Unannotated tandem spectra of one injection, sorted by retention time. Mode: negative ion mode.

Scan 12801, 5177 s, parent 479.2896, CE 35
{"ions": {"281.286": 999,"435.449": 21}}

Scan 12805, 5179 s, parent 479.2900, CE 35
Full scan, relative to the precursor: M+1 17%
{"ions": {"281.274": 999,"461.018": 21}}

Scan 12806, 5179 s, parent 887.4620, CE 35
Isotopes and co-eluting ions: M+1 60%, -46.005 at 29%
{"ions": {"317.114": 193,"431.363": 256,"467.400": 41,"480.226": 214,"520.996": 69,"557.469": 216,"565.523": 120,"579.454": 119,"625.389": 121,"651.849": 179,"658.701": 87,"672.206": 357,"698.215": 46,"710.640": 82,"737.624": 133,"749.306": 114,"767.476": 41,"791.671": 75,"801.766": 201,"821.454": 480,"834.170": 66,"841.441": 999,"843.597": 519,"851.470": 73,"868.978": 201,"879.458": 366}}

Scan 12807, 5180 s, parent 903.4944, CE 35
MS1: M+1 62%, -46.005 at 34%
{"ions": {"309.130": 76,"382.818": 40,"422.459": 137,"513.153": 85,"527.212": 190,"563.292": 312,"574.562": 63,"588.329": 83,"689.977": 52,"711.401": 125,"743.479": 195,"746.867": 40,"755.365": 40,"796.083": 121,"799.514": 137,"808.673": 492,"819.076": 62,"831.510": 66,"857.261": 251,"859.539": 130,"867.428": 237,"874.830": 204,"875.740": 285,"884.786": 573,"885.676": 999}}

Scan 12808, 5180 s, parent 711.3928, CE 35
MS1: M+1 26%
{"ions": {"235.287": 50,"252.991": 143,"277.333": 999,"279.209": 62,"280.302": 241,"318.998": 41,"343.256": 77,"388.432": 40,"407.273": 44,"431.452": 95,"433.116": 39,"445.665": 82,"457.252": 96,"512.948": 55,"515.880": 95,"549.501": 45,"550.472": 41,"583.351": 58,"595.300": 64,"611.682": 46,"646.742": 45,"649.462": 55,"657.434": 78,"665.159": 230,"666.724": 76,"675.504": 48,"687.865": 105,"693.485": 289}}

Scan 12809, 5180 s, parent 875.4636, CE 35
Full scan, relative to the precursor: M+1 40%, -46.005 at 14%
{"ions": {"246.305": 99,"399.331": 176,"463.707": 70,"470.173": 115,"523.519": 558,"528.138": 844,"545.422": 925,"546.578": 71,"596.756": 114,"623.710": 563,"647.485": 230,"658.268": 323,"661.249": 140,"709.436": 476,"712.565": 146,"730.972": 419,"779.677": 999,"780.524": 551,"798.408": 150,"813.425": 453,"816.278": 119,"834.715": 507,"849.801": 167,"858.187": 683}}

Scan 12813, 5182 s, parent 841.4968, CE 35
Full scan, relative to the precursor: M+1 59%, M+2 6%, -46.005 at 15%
{"ions": {"292.242": 193,"328.036": 182,"379.231": 764,"380.246": 453,"397.338": 79,"416.421": 842,"512.141": 57,"520.414": 229,"590.287": 364,"650.812": 508,"669.476": 79,"676.370": 128,"688.564": 338,"696.454": 106,"712.625": 999,"714.274": 284,"747.122": 505,"758.070": 774,"760.482": 547,"771.403": 91,"773.742": 89,"778.007": 546,"779.737": 73,"796.542": 126,"799.454": 127,"806.535": 466,"824.474": 865,"827.757": 402}}

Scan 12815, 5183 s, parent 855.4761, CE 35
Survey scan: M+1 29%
{"ions": {"298.009": 74,"417.133": 40,"449.477": 59,"477.234": 61,"478.448": 93,"481.280": 34,"524.087": 331,"525.009": 107,"526.445": 130,"527.215": 82,"542.007": 37,"604.353": 111,"623.426": 35,"651.464": 34,"667.439": 46,"699.084": 53,"699.791": 51,"758.608": 342,"759.536": 84,"767.482": 78,"770.721": 92,"783.224": 56,"808.733": 727,"809.567": 999,"810.697": 161,"811.936": 99,"818.803": 66,"836.882": 121}}

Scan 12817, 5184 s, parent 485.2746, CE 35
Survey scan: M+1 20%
{"ions": {"249.158": 121,"280.212": 331,"281.188": 106,"286.117": 42,"301.261": 61,"349.250": 43,"365.379": 43,"373.301": 47,"405.338": 60,"411.657": 44,"413.089": 63,"421.380": 268,"422.799": 57,"428.360": 168,"429.316": 253,"430.491": 75,"437.359": 141,"439.054": 163,"448.128": 113,"450.089": 338,"452.384": 41,"453.335": 87,"463.539": 105,"466.302": 55,"467.405": 442,"468.133": 122,"469.344": 941,"470.315": 999}}

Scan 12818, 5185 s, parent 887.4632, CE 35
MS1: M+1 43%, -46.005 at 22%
{"ions": {"335.032": 350,"375.162": 62,"556.300": 78,"566.114": 115,"635.373": 192,"648.977": 107,"674.281": 34,"675.492": 61,"693.247": 227,"711.427": 302,"734.329": 165,"796.599": 272,"815.634": 137,"819.240": 78,"825.458": 88,"841.220": 999,"843.457": 245,"849.396": 85,"851.361": 115,"855.276": 631,"867.299": 58,"868.331": 96,"869.608": 252}}

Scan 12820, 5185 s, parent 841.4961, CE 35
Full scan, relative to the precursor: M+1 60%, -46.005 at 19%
{"ions": {"245.213": 55,"287.235": 88,"333.974": 109,"379.426": 130,"380.142": 81,"397.110": 269,"398.114": 27,"456.713": 121,"465.376": 386,"511.947": 118,"512.589": 64,"564.522": 311,"582.079": 166,"635.438": 310,"667.555": 95,"676.035": 112,"681.263": 94,"754.390": 225,"755.451": 81,"757.910": 273,"787.129": 168,"795.941": 153,"797.884": 109,"798.492": 180,"806.468": 999,"818.618": 34,"823.999": 431,"825.241": 228}}

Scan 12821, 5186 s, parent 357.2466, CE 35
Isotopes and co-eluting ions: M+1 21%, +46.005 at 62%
{"ions": {"185.014": 26,"201.092": 21,"215.126": 49,"229.165": 54,"257.208": 55,"259.274": 20,"271.155": 44,"285.260": 49,"287.284": 35,"297.334": 30,"299.215": 39,"311.238": 41,"315.341": 35,"339.349": 999,"341.328": 120}}

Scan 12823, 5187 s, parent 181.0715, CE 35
{"ions": {"58.974": 44,"70.989": 59,"72.976": 22,"84.997": 47,"87.002": 33,"88.987": 279,"101.001": 373,"112.888": 104,"115.010": 39,"118.872": 313,"131.000": 118,"142.946": 99,"148.893": 78,"160.930": 88,"163.068": 999}}

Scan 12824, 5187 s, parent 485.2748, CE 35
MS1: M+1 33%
{"ions": {"278.153": 38,"280.161": 999,"289.357": 111,"311.020": 70,"318.230": 112,"327.206": 42,"378.980": 44,"386.224": 66,"391.172": 38,"399.156": 96,"413.265": 30,"421.405": 134,"422.274": 172,"425.246": 109,"428.253": 238,"429.340": 357,"430.125": 135,"439.137": 382,"439.769": 33,"441.226": 43,"441.854": 55,"448.135": 61,"449.440": 48,"450.438": 119,"467.047": 378,"469.165": 641,"470.408": 719,"471.471": 129}}

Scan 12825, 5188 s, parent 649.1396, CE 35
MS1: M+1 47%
{"ions": {"380.212": 36,"400.988": 24,"413.459": 46,"461.460": 30,"519.554": 39,"553.475": 25,"557.130": 35,"561.328": 22,"563.384": 52,"564.231": 34,"564.884": 27,"584.872": 26,"586.799": 45,"588.084": 26,"594.481": 40,"602.722": 22,"605.199": 999,"607.375": 53,"613.325": 35,"617.644": 50,"627.022": 88,"631.158": 174}}

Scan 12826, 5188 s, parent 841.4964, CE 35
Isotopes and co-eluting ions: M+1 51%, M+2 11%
{"ions": {"286.335": 115,"379.228": 113,"393.386": 62,"397.316": 353,"433.419": 89,"535.769": 241,"557.207": 243,"563.229": 225,"564.202": 282,"581.440": 384,"582.327": 58,"589.338": 109,"606.151": 157,"650.458": 196,"657.399": 101,"668.672": 190,"676.309": 62,"709.841": 105,"756.188": 77,"758.311": 409,"787.958": 98,"795.815": 999,"796.601": 131,"804.626": 288,"806.369": 98,"820.177": 187,"824.411": 85,"825.157": 110}}

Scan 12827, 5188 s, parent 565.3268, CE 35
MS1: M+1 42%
{"ions": {"269.124": 141,"270.096": 36,"271.081": 33,"505.419": 999,"519.439": 33,"538.471": 27,"547.698": 66}}

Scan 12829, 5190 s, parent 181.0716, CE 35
{"ions": {"58.920": 35,"70.946": 54,"72.946": 29,"84.952": 49,"88.924": 323,"100.978": 407,"112.920": 110,"114.982": 45,"118.932": 340,"130.943": 161,"142.946": 134,"148.909": 124,"160.866": 63,"163.086": 999}}

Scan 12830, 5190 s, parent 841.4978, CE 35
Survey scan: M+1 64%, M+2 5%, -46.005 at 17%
{"ions": {"277.321": 722,"379.247": 519,"397.259": 746,"415.208": 314,"510.338": 300,"563.136": 999,"589.283": 288,"657.454": 590,"675.327": 770,"691.316": 246,"705.227": 190,"706.316": 360,"721.295": 325,"743.317": 169,"745.528": 327,"751.470": 292,"753.529": 223,"757.265": 163,"787.099": 274,"796.183": 304,"797.253": 336,"803.138": 158,"804.933": 279,"807.240": 148,"808.372": 493,"809.349": 174,"822.989": 742,"831.913": 172}}

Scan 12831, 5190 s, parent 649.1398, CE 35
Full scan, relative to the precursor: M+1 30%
{"ions": {"226.913": 73,"343.318": 35,"368.175": 31,"405.228": 31,"431.232": 38,"447.010": 61,"479.432": 34,"507.190": 31,"508.922": 55,"547.384": 31,"578.258": 35,"579.025": 105,"580.287": 73,"585.254": 30,"591.486": 29,"593.596": 45,"594.850": 49,"595.760": 73,"603.253": 186,"604.558": 39,"605.339": 999,"613.378": 141,"615.956": 31,"630.469": 21,"631.381": 174,"632.710": 27,"640.836": 42}}

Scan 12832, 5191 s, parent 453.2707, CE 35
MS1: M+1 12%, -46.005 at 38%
{"ions": {"407.359": 999,"435.187": 67}}

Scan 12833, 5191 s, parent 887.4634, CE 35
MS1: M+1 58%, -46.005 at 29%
{"ions": {"269.227": 318,"298.878": 140,"379.437": 338,"456.719": 296,"531.877": 496,"556.045": 612,"556.769": 807,"558.443": 864,"605.469": 476,"672.412": 206,"680.657": 735,"708.439": 308,"713.364": 329,"761.792": 223,"780.002": 107,"804.690": 296,"828.675": 999,"841.190": 96,"842.604": 961,"844.601": 445,"849.232": 719,"852.486": 496,"869.980": 307,"870.606": 359}}

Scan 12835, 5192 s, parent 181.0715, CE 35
{"ions": {"58.957": 44,"70.994": 51,"85.012": 54,"88.935": 237,"100.996": 352,"112.985": 111,"114.945": 45,"130.982": 151,"143.056": 122,"148.862": 101,"161.007": 73,"162.981": 999}}

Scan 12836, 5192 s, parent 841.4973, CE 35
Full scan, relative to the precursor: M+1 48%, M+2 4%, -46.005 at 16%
{"ions": {"277.278": 291,"289.170": 147,"305.129": 261,"379.004": 150,"397.232": 999,"415.312": 219,"471.368": 98,"556.379": 126,"562.325": 183,"563.372": 808,"581.287": 211,"603.769": 140,"639.210": 115,"657.235": 671,"667.573": 136,"670.388": 101,"675.276": 887,"739.457": 167,"749.499": 241,"773.712": 160,"795.435": 165,"796.871": 349,"797.920": 234,"804.800": 514,"809.987": 175,"819.078": 332,"822.714": 275,"823.625": 202}}

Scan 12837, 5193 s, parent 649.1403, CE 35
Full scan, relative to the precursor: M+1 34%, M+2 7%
{"ions": {"289.003": 27,"323.324": 26,"360.750": 20,"424.005": 24,"425.338": 24,"448.676": 40,"479.312": 36,"499.276": 30,"505.309": 28,"545.152": 83,"565.234": 96,"572.319": 42,"588.245": 29,"591.094": 25,"593.419": 117,"605.193": 999,"610.013": 20,"610.893": 71,"613.489": 91,"617.167": 99,"620.952": 32,"623.396": 96,"630.566": 90,"631.364": 87,"632.303": 35,"633.751": 35,"639.512": 21}}

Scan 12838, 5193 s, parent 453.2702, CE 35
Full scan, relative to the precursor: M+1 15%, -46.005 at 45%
{"ions": {"255.286": 87,"407.442": 999,"435.047": 47}}

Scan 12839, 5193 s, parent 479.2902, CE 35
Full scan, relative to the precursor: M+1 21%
{"ions": {"197.055": 22,"281.249": 999}}

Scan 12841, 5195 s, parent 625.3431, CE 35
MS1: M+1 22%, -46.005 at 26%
{"ions": {"259.289": 34,"274.955": 46,"294.311": 38,"330.409": 20,"370.336": 26,"465.306": 30,"471.840": 27,"487.989": 37,"523.553": 53,"534.859": 20,"549.384": 32,"550.438": 28,"557.123": 21,"579.428": 999,"588.709": 43,"589.804": 58,"593.739": 36,"605.070": 22,"606.302": 23,"607.407": 148,"609.359": 54}}

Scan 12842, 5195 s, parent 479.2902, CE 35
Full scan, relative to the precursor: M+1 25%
{"ions": {"281.306": 999,"282.292": 226}}

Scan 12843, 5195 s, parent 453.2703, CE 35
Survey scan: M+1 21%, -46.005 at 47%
{"ions": {"407.320": 999,"435.095": 74}}

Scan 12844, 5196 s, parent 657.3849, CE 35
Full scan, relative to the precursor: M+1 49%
{"ions": {"186.976": 64,"253.126": 50,"309.127": 41,"379.324": 30,"387.260": 37,"404.716": 53,"405.361": 306,"423.233": 999,"527.467": 54,"549.832": 23,"555.082": 31,"571.657": 35,"572.847": 74,"573.724": 22,"611.524": 22,"619.796": 24,"621.428": 39,"625.430": 87,"629.683": 43,"639.168": 129,"640.122": 101}}

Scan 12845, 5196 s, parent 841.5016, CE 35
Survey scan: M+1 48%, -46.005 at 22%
{"ions": {"277.190": 464,"333.663": 143,"379.264": 416,"397.168": 313,"415.437": 90,"427.439": 216,"511.329": 156,"561.363": 183,"563.345": 999,"579.079": 161,"581.578": 144,"653.947": 669,"657.212": 556,"663.697": 177,"673.215": 223,"675.326": 943,"710.378": 281,"737.002": 244,"740.919": 295,"751.248": 432,"758.600": 312,"765.408": 413,"795.160": 416,"797.761": 448,"804.646": 748,"822.899": 487,"823.836": 143,"825.712": 167}}

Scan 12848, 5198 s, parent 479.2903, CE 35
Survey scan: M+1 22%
{"ions": {"197.063": 23,"281.293": 999,"282.320": 209}}

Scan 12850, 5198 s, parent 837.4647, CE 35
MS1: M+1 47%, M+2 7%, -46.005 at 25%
{"ions": {"276.324": 73,"281.025": 55,"402.365": 23,"480.406": 143,"527.676": 89,"544.861": 46,"573.471": 25,"599.470": 32,"668.863": 213,"686.256": 85,"721.143": 218,"722.377": 51,"723.301": 26,"738.946": 32,"745.445": 96,"753.202": 21,"773.062": 98,"775.776": 62,"790.733": 287,"791.613": 999,"792.511": 133,"793.883": 97,"800.527": 122,"801.441": 62,"818.614": 75,"819.423": 173,"820.996": 69}}

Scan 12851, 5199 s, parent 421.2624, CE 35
{"ions": {"142.919": 92,"158.946": 57,"169.180": 39,"173.095": 119,"195.195": 37,"229.125": 46,"293.330": 92,"307.332": 43,"325.297": 429,"336.935": 167,"339.325": 505,"341.333": 317,"353.277": 96,"354.101": 45,"357.310": 999,"359.234": 70,"359.895": 85,"363.274": 46,"375.216": 584,"376.841": 242,"377.939": 237,"385.157": 85,"388.444": 71,"389.375": 102,"393.167": 32,"401.398": 111,"403.213": 678,"404.172": 65}}

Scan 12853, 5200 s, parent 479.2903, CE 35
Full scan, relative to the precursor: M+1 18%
{"ions": {"281.300": 999}}

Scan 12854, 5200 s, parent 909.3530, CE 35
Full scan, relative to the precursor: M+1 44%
{"ions": {"322.681": 548,"471.094": 76,"551.150": 393,"593.306": 606,"596.487": 384,"604.694": 121,"726.341": 682,"737.035": 187,"767.416": 826,"772.650": 114,"795.635": 196,"805.256": 318,"821.000": 606,"825.073": 999,"827.552": 453,"840.795": 453,"843.017": 283,"848.831": 228,"849.822": 316,"862.473": 269,"864.598": 145,"865.842": 115,"891.497": 573}}

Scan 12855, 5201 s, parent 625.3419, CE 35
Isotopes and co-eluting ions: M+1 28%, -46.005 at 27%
{"ions": {"322.946": 92,"336.825": 42,"399.428": 62,"407.372": 89,"423.821": 73,"495.465": 165,"502.772": 71,"517.289": 78,"522.891": 44,"524.486": 44,"533.109": 68,"535.246": 81,"540.082": 66,"543.702": 181,"561.066": 154,"562.803": 180,"564.314": 118,"578.904": 413,"579.557": 999,"580.531": 63,"581.605": 54,"587.929": 143,"588.897": 50,"592.713": 139,"604.935": 109,"606.949": 202,"608.287": 43,"609.847": 40}}

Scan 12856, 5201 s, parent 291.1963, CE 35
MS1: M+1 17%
{"ions": {"125.012": 82,"147.066": 32,"162.950": 20,"165.145": 44,"169.065": 24,"171.174": 97,"177.207": 29,"185.138": 999,"193.195": 72,"197.155": 215,"199.015": 44,"209.118": 69,"213.049": 24,"223.237": 52,"229.083": 48,"245.148": 50,"247.253": 258,"255.032": 22,"263.098": 28,"273.209": 556,"275.240": 74}}

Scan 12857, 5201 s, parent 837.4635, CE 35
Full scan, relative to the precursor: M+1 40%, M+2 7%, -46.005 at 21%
{"ions": {"297.982": 36,"355.123": 47,"359.218": 101,"391.043": 74,"397.003": 78,"478.033": 134,"506.274": 58,"528.015": 91,"539.437": 113,"559.394": 50,"580.433": 41,"590.555": 89,"668.081": 52,"713.658": 119,"732.000": 52,"744.891": 31,"752.998": 50,"768.599": 30,"769.310": 88,"773.784": 78,"785.347": 54,"790.635": 295,"791.604": 999,"793.364": 43,"794.251": 110,"805.138": 85,"818.701": 283,"819.631": 154}}

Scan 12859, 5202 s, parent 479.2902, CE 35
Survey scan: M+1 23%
{"ions": {"281.315": 999}}

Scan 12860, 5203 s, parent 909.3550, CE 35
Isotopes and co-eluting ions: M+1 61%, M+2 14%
{"ions": {"269.286": 361,"363.266": 124,"477.450": 190,"479.142": 345,"485.003": 433,"653.413": 266,"667.513": 341,"673.278": 446,"693.445": 108,"700.289": 541,"707.336": 167,"716.793": 149,"721.387": 304,"728.005": 430,"777.514": 174,"779.690": 141,"805.238": 488,"807.348": 149,"821.278": 593,"824.928": 613,"845.277": 306,"846.810": 793,"856.947": 280,"879.680": 165,"890.508": 797,"891.428": 999,"895.545": 394,"905.774": 149}}

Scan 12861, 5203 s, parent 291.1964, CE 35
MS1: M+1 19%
{"ions": {"125.048": 58,"140.974": 20,"165.146": 23,"171.086": 98,"183.124": 23,"185.111": 999,"193.190": 41,"197.063": 269,"209.040": 67,"211.251": 38,"213.093": 25,"245.166": 22,"247.251": 243,"261.267": 26,"271.187": 47,"273.269": 660,"275.281": 65}}

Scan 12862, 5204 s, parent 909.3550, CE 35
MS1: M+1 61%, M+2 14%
{"ions": {"309.385": 523,"351.145": 157,"416.370": 128,"484.280": 151,"498.364": 88,"509.843": 281,"637.161": 85,"652.077": 303,"655.237": 108,"657.481": 184,"700.222": 99,"707.727": 99,"743.096": 256,"745.389": 261,"747.658": 617,"755.185": 256,"770.788": 901,"793.762": 430,"821.012": 999,"824.919": 337,"830.287": 88,"833.581": 206,"844.934": 169,"845.919": 247,"863.511": 880,"878.325": 233,"891.907": 495,"904.762": 212}}

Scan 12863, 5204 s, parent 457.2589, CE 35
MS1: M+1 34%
{"ions": {"144.938": 999,"163.098": 57,"341.105": 21,"369.270": 23,"373.099": 24,"392.980": 29,"395.482": 66,"397.199": 20,"402.188": 24,"411.107": 109,"413.473": 182,"421.289": 57,"439.284": 122}}

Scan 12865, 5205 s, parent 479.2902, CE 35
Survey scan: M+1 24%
{"ions": {"197.019": 21,"281.270": 999}}

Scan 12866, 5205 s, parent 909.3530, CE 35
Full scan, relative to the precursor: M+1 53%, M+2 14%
{"ions": {"285.152": 434,"495.700": 210,"497.060": 149,"505.211": 180,"592.849": 88,"598.304": 307,"677.481": 512,"721.530": 146,"747.836": 250,"750.432": 320,"804.996": 272,"806.391": 329,"808.717": 138,"819.327": 112,"825.191": 820,"830.153": 188,"844.808": 165,"845.534": 80,"849.456": 138,"863.417": 396,"865.682": 685,"886.990": 253,"891.106": 999}}

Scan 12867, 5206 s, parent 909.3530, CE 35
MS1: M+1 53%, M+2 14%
{"ions": {"269.120": 123,"324.017": 160,"424.686": 88,"554.865": 136,"579.239": 239,"647.288": 91,"723.300": 119,"764.301": 86,"775.883": 290,"823.737": 47,"825.809": 133,"831.823": 129,"833.821": 289,"842.515": 127,"847.365": 66,"848.182": 211,"853.841": 70,"865.263": 120,"881.916": 183,"891.817": 429,"892.780": 999,"902.721": 103}}

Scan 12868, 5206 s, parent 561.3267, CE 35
{"ions": {"179.110": 47,"253.146": 43,"279.310": 786,"336.206": 41,"345.390": 89,"393.270": 25,"427.923": 50,"501.456": 30,"515.210": 999,"516.051": 23,"517.623": 50,"525.249": 24,"541.308": 40,"543.066": 35,"543.702": 163,"545.107": 22}}

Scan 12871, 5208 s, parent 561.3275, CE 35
{"ions": {"238.953": 26,"253.227": 87,"279.253": 464,"345.307": 149,"353.397": 43,"355.403": 57,"483.890": 34,"515.183": 999,"517.177": 54,"541.164": 25,"543.305": 65,"547.148": 34,"557.272": 36}}

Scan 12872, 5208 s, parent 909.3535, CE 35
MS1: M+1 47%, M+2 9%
{"ions": {"341.357": 40,"400.181": 162,"417.276": 290,"431.494": 66,"579.278": 84,"611.546": 156,"676.484": 89,"689.283": 116,"707.540": 69,"722.439": 88,"737.398": 178,"747.485": 127,"788.700": 199,"823.362": 113,"863.606": 58,"864.444": 250,"867.721": 167,"870.549": 210,"881.683": 88,"891.849": 999,"892.817": 131}}

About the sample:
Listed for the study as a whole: Petroselinum crispum, blank sample
Acquired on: LTQ-FT (Thermo Fisher Scientific)
Sample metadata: cultivar: Paramount; treatment: cultivation shelf grown, 15N labeled; tissue: shoot; organism: Petroselinum crispum
Project: LC-MS analysis of parsley
